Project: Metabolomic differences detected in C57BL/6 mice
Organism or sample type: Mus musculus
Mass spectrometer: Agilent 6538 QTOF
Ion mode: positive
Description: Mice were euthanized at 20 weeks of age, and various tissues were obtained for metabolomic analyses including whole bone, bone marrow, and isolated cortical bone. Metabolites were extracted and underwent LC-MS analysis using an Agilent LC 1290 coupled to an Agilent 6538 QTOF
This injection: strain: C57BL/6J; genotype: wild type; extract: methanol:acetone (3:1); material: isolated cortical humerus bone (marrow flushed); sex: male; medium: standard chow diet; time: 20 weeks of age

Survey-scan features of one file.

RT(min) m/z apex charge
2.75 729.382 4.8e3 -
2.75 601.986 4.4e3 -
2.75 624.029 4.0e3 -
2.75 646.008 3.4e3 -
2.75 493.043 3.3e3 -
2.75 686.962 3.1e3 -
2.75 1035.628 2.6e3 -
2.75 540.054 2.4e3 -
2.75 333.969 2.2e3 -
2.75 890.920 1.9e3 -
2.75 758.876 1.8e3 -
2.77 466.010 9.1e3 -
2.77 335.165 7.5e3 -
2.77 556.044 7.0e3 -
2.77 554.364 6.9e3 2
2.77 483.002 5.8e3 -
2.77 550.987 3.9e3 -
2.77 756.071 2.5e3 -
2.77 776.994 1.7e3 -
2.79 688.084 5.9e3 1
2.79 554.863 3.9e3 2
2.79 123.939 3.7e3 -
2.79 481.986 2.1e3 -
2.79 331.204 1.7e3 -
2.79 729.091 1.6e3 -
2.82 335.159 8.4e3 -
2.82 217.103 8.4e3 -
2.82 644.117 7.1e3 -
2.82 269.083 6.0e3 -
2.82 459.211 5.3e3 -
2.82 639.237 5.2e3 -
2.82 526.833 4.8e3 2
2.82 376.039 4.8e3 -
2.82 387.133 4.1e3 -
2.82 413.997 3.1e3 -
2.82 846.102 2.9e3 -
2.82 570.346 2.7e3 -
2.82 472.066 2.7e3 -
2.82 575.116 2.2e3 -
2.82 505.797 1.7e3 -
2.82 455.982 1.4e3 -
2.84 599.259 6.8e3 1
2.84 505.219 5.8e3 -
2.84 540.353 4.8e3 -
2.84 625.219 4.8e3 -
2.84 548.842 4.6e3 -
2.84 619.078 4.5e3 -
2.84 160.132 3.6e3 -
2.84 607.040 3.4e3 -
2.84 174.998 3.2e3 -
2.84 373.118 2.9e3 -
2.84 1016.658 2.8e3 -
2.84 597.098 2.7e3 -
2.84 534.339 2.6e3 -
2.84 739.079 2.5e3 -
2.84 503.056 2.5e3 -
2.84 555.027 2.1e3 -
2.84 512.074 2.1e3 -
2.84 548.337 2.0e3 -
2.84 1051.603 1.8e3 -
2.84 198.978 1.8e3 -
2.86 549.828 5.5e3 -
2.86 464.997 4.4e3 -
2.86 511.311 4.0e3 -
2.86 426.351 3.9e3 -
2.86 761.129 3.8e3 -
2.86 517.344 3.3e3 -
2.86 540.846 3.1e3 -
2.86 1017.659 2.9e3 -
2.86 577.010 2.3e3 -
2.86 519.324 2.2e3 -
2.86 647.202 2.0e3 -
2.86 824.053 1.9e3 -
2.86 928.604 1.8e3 -
2.86 829.112 1.7e3 -
2.86 892.042 1.6e3 -
2.89 506.290 7.6e3 2
2.89 603.318 6.5e3 2
2.89 649.291 6.3e3 -
2.89 377.146 4.3e3 -
2.89 671.094 4.1e3 -
2.89 495.827 3.3e3 2
2.89 428.990 3.1e3 -
2.89 389.168 2.5e3 -
2.89 257.069 2.2e3 -
2.89 745.351 2.1e3 -
2.91 517.107 5.8e3 -
2.91 563.110 2.6e3 -
2.91 697.007 2.6e3 -
2.91 347.138 2.4e3 -
2.91 518.342 2.4e3 -
2.91 663.324 2.4e3 -
2.91 973.617 2.3e3 -
2.91 573.824 2.2e3 -
2.91 399.117 2.2e3 -
2.91 553.079 1.7e3 -
2.93 495.123 6.7e3 -
2.93 499.303 3.7e3 -
2.93 629.017 3.6e3 -
2.93 151.121 3.6e3 -
2.93 592.857 2.8e3 -
2.93 533.326 2.2e3 -
2.93 541.340 2.1e3 -
2.93 989.593 2.1e3 -
2.93 354.931 1.6e3 -
2.93 204.118 1.3e3 -
2.95 231.243 7.7e3 -
2.95 338.958 7.4e3 -
2.95 168.951 4.8e3 -
2.95 268.257 3.1e3 -
2.95 606.372 3.0e3 -
2.95 596.334 3.0e3 -
2.95 438.988 2.4e3 -
2.95 428.364 2.4e3 -
2.95 585.092 2.2e3 -
2.95 424.335 1.6e3 -
2.95 764.991 1.6e3 -
2.95 117.109 1.5e3 -
2.98 358.176 8.3e3 -
2.98 147.087 7.4e3 -
2.98 400.334 7.2e3 1
2.98 721.561 2.9e3 -
2.98 493.198 2.8e3 -
2.98 190.932 2.2e3 -
2.98 359.144 2.0e3 -
2.98 303.135 1.8e3 -
2.98 629.331 1.7e3 -
3.00 227.158 3.2e3 -
3.00 398.193 2.6e3 -
3.00 333.112 2.4e3 -
3.00 707.357 2.1e3 -
3.00 539.359 2.1e3 -
3.00 534.138 2.1e3 -
3.00 614.862 1.9e3 -
3.00 360.357 1.4e3 -
3.00 317.116 1.3e3 -
3.02 539.222 8.1e3 1
3.02 576.376 6.4e3 2
3.02 584.369 6.2e3 2
3.02 559.806 5.4e3 -
3.02 425.131 4.3e3 -
3.02 160.127 3.3e3 -
3.02 507.128 3.0e3 -
3.02 254.244 2.4e3 -
3.02 277.118 2.2e3 -
3.02 216.140 1.8e3 -
3.02 228.228 1.7e3 -
3.02 644.285 1.7e3 -
3.02 285.006 1.5e3 -
3.02 1017.643 1.3e3 -
3.04 559.312 8.8e3 2
3.04 478.313 8.3e3 -
3.04 509.276 6.9e3 -
3.04 343.126 6.8e3 -
3.04 320.090 6.5e3 -
3.04 545.815 5.5e3 2
3.04 274.271 3.2e3 -
3.04 570.355 3.2e3 2
3.04 297.050 3.1e3 -
3.04 346.012 2.8e3 -
3.04 367.230 2.6e3 -
3.04 431.103 2.1e3 -
3.04 426.150 1.7e3 -
3.04 1067.646 1.7e3 -
3.07 573.832 7.1e3 -
3.07 562.360 5.8e3 2
3.07 549.820 5.2e3 -
3.07 336.064 4.1e3 -
3.07 773.402 3.6e3 -
3.07 312.021 3.6e3 -
3.07 249.025 3.1e3 -
3.07 592.357 3.1e3 -
3.07 213.139 2.8e3 -
3.07 455.047 2.6e3 -
3.07 161.106 2.5e3 -
3.07 555.855 2.2e3 -
3.07 561.791 2.0e3 -
3.07 260.050 1.8e3 -
3.07 543.340 1.8e3 -
3.07 583.973 1.7e3 -
3.09 617.340 7.8e3 2
3.09 503.235 5.8e3 -
3.09 380.008 5.4e3 -
3.09 643.288 5.1e3 -
3.09 1081.613 4.4e3 1
3.09 578.808 2.6e3 -
3.09 310.303 2.3e3 -
3.09 209.036 2.3e3 -
3.09 240.230 2.3e3 -
3.09 789.384 1.8e3 -
3.11 563.853 8.6e3 -
3.11 315.156 6.0e3 1
3.11 625.333 5.7e3 2
3.11 639.351 4.2e3 -
3.11 302.965 3.5e3 -
3.11 330.148 3.3e3 -
3.11 252.987 2.6e3 -
3.11 556.848 2.2e3 -
3.11 571.352 2.0e3 -
3.11 395.160 1.9e3 -
3.11 126.969 1.3e3 -
3.11 438.937 1.3e3 -
3.13 221.035 7.6e3 -
3.13 212.997 4.9e3 -
3.13 358.222 3.7e3 -
3.13 188.026 2.3e3 -
3.13 401.336 2.0e3 -
3.13 144.062 1.7e3 -
3.13 534.001 1.7e3 3
3.13 281.080 1.6e3 -
3.13 673.348 1.5e3 -
3.13 257.108 1.3e3 -
3.16 459.270 5.6e3 1
3.16 693.321 3.4e3 -
3.16 178.117 3.1e3 -
3.16 252.025 2.5e3 -
3.16 529.806 2.5e3 -
3.16 532.981 1.9e3 -
3.16 940.904 1.8e3 -
3.16 992.914 1.4e3 -
3.18 234.976 7.5e3 -
3.18 464.997 5.1e3 -
3.18 720.963 3.4e3 -
3.18 639.861 2.6e3 -
3.18 788.944 2.4e3 -
3.18 213.144 2.3e3 -
3.18 281.991 1.9e3 -
3.18 570.862 1.9e3 -
3.18 169.032 1.8e3 -
3.18 924.924 1.7e3 -
3.18 474.934 1.7e3 -
3.18 713.428 1.3e3 -
3.20 652.983 5.7e3 -
3.20 270.975 3.8e3 -
3.20 146.014 2.9e3 -
3.20 618.351 2.6e3 -
3.20 668.952 2.1e3 -
3.20 600.963 1.9e3 -
3.20 597.336 1.8e3 -
3.20 330.021 1.7e3 -
3.20 872.913 1.6e3 -
3.20 648.343 1.6e3 -
3.20 354.938 1.5e3 -
3.20 389.243 1.3e3 -
3.20 846.914 1.3e3 -
3.23 598.391 7.4e3 2
3.23 305.154 6.1e3 -
3.23 517.004 3.6e3 -
3.23 126.089 3.1e3 -
3.23 788.954 2.6e3 -
3.23 804.927 2.1e3 -
3.23 370.951 2.0e3 -
3.23 736.944 1.8e3 -
3.23 259.108 1.6e3 -
3.25 581.321 8.3e3 2
3.25 133.956 3.6e3 -
3.25 282.271 3.1e3 -
3.25 556.298 3.1e3 -
3.25 628.886 2.9e3 -
3.25 170.114 2.8e3 -
3.25 196.128 2.6e3 -
3.25 539.852 2.1e3 2
3.25 259.909 2.1e3 -
3.25 165.135 2.0e3 -
3.25 1039.594 1.5e3 -
3.25 301.140 1.5e3 -
3.27 537.221 6.1e3 -
3.27 606.885 4.6e3 -
3.27 600.323 4.3e3 -
3.27 270.969 3.3e3 -
3.27 515.985 3.2e3 -
3.27 527.815 2.3e3 -
3.27 367.236 1.8e3 -
3.27 256.957 1.8e3 -
3.27 258.896 1.7e3 -
3.27 582.949 1.3e3 -
3.29 200.945 6.6e3 -
3.29 564.349 5.7e3 2
3.29 647.343 5.6e3 2
3.29 584.377 4.9e3 1
3.29 603.335 4.6e3 -
3.29 231.243 4.4e3 -
3.29 609.304 3.7e3 -
3.29 571.834 3.6e3 -
3.29 592.366 3.5e3 2
3.29 316.132 2.5e3 -
3.29 438.187 2.4e3 -
3.29 608.309 2.4e3 -
3.29 833.404 2.0e3 -
3.29 731.337 1.9e3 -
3.29 549.828 1.7e3 -
3.29 122.923 1.7e3 -
3.29 268.958 1.5e3 -
3.29 463.873 1.4e3 -
3.29 708.800 1.3e3 -
3.32 687.309 5.2e3 -
3.32 439.185 4.7e3 -
3.32 639.853 3.8e3 -
3.32 347.164 3.4e3 -
3.32 311.002 3.3e3 -
3.32 447.997 2.8e3 -
3.32 614.371 2.8e3 -
3.32 321.111 2.7e3 -
3.32 318.294 2.3e3 -
3.32 161.101 2.1e3 -
3.32 856.938 1.9e3 -
3.32 737.539 1.8e3 -
3.32 667.837 1.6e3 -
3.32 244.921 1.6e3 -
3.32 761.829 1.5e3 -
3.32 1127.758 1.3e3 -
3.34 671.337 8.9e3 1
3.34 498.992 8.1e3 -
3.34 131.959 6.5e3 -
3.34 639.360 5.7e3 -
3.34 336.918 5.1e3 -
3.34 420.212 4.7e3 -
3.34 446.879 4.2e3 -
3.34 249.151 3.8e3 -
3.34 676.854 3.4e3 -
3.34 838.824 3.2e3 -
3.34 311.008 3.1e3 -
3.34 735.821 2.3e3 -
3.34 736.934 2.1e3 -
3.34 922.794 2.0e3 -
3.34 719.945 1.8e3 -
3.34 281.985 1.2e3 -
3.34 845.794 1.2e3 -
3.36 305.148 5.9e3 -
3.36 604.318 4.8e3 2
3.36 608.969 4.6e3 -
3.36 702.850 4.2e3 -
3.36 622.336 3.8e3 2
3.36 770.841 3.7e3 -
3.36 650.843 3.3e3 -
3.36 364.024 2.9e3 -
3.36 786.816 2.8e3 -
3.36 229.049 2.7e3 -
3.36 514.872 2.5e3 -
3.36 178.117 2.4e3 -
3.36 503.297 2.3e3 -
3.36 896.794 2.0e3 -
3.36 812.830 2.0e3 -
3.36 716.366 1.7e3 -
3.36 599.846 1.5e3 -
3.36 181.128 1.4e3 -
3.36 669.969 1.2e3 -
3.38 139.104 6.8e3 -
3.38 437.183 6.8e3 -
3.38 540.878 5.0e3 -
3.38 634.865 4.8e3 -
3.38 454.164 3.8e3 -
3.38 585.866 3.6e3 2
3.38 547.263 3.2e3 -
3.38 558.301 2.8e3 -
3.38 661.256 2.6e3 -
3.38 576.317 2.5e3 -
3.38 669.357 2.5e3 -
3.38 817.427 2.2e3 -
3.38 906.814 2.1e3 -
3.38 661.873 2.0e3 2
3.38 923.806 2.0e3 -
3.38 369.178 2.0e3 -
3.38 688.312 2.0e3 -
3.38 641.358 1.9e3 -
3.38 870.785 1.9e3 -
3.38 880.818 1.8e3 -
3.38 1007.764 1.6e3 -
3.38 640.812 1.5e3 -
3.38 1126.754 1.3e3 -
3.41 566.979 7.0e3 -
3.41 608.866 5.1e3 -
3.41 144.977 4.1e3 -
3.41 127.118 3.9e3 -
3.41 420.882 3.7e3 -
3.41 718.835 3.6e3 -
3.41 472.898 3.5e3 -
3.41 174.934 3.1e3 -
3.41 447.894 2.9e3 -
3.41 787.831 2.8e3 -
3.41 502.003 2.6e3 -
3.41 744.839 2.5e3 -
3.41 628.895 2.3e3 -
3.41 871.793 2.1e3 -
3.41 537.333 2.0e3 -
3.41 974.797 2.0e3 -
3.41 948.798 1.8e3 -
3.41 462.862 1.7e3 -
3.41 964.778 1.6e3 -
3.41 420.711 1.5e3 -
3.41 1049.746 1.5e3 -
3.41 939.783 1.4e3 -
3.41 1110.771 1.4e3 -
3.41 1059.775 1.2e3 -
3.43 581.254 7.2e3 -
3.43 572.325 6.4e3 -
3.43 176.141 5.5e3 -
3.43 715.361 4.5e3 -
3.43 650.399 2.7e3 -
3.43 734.812 2.6e3 -
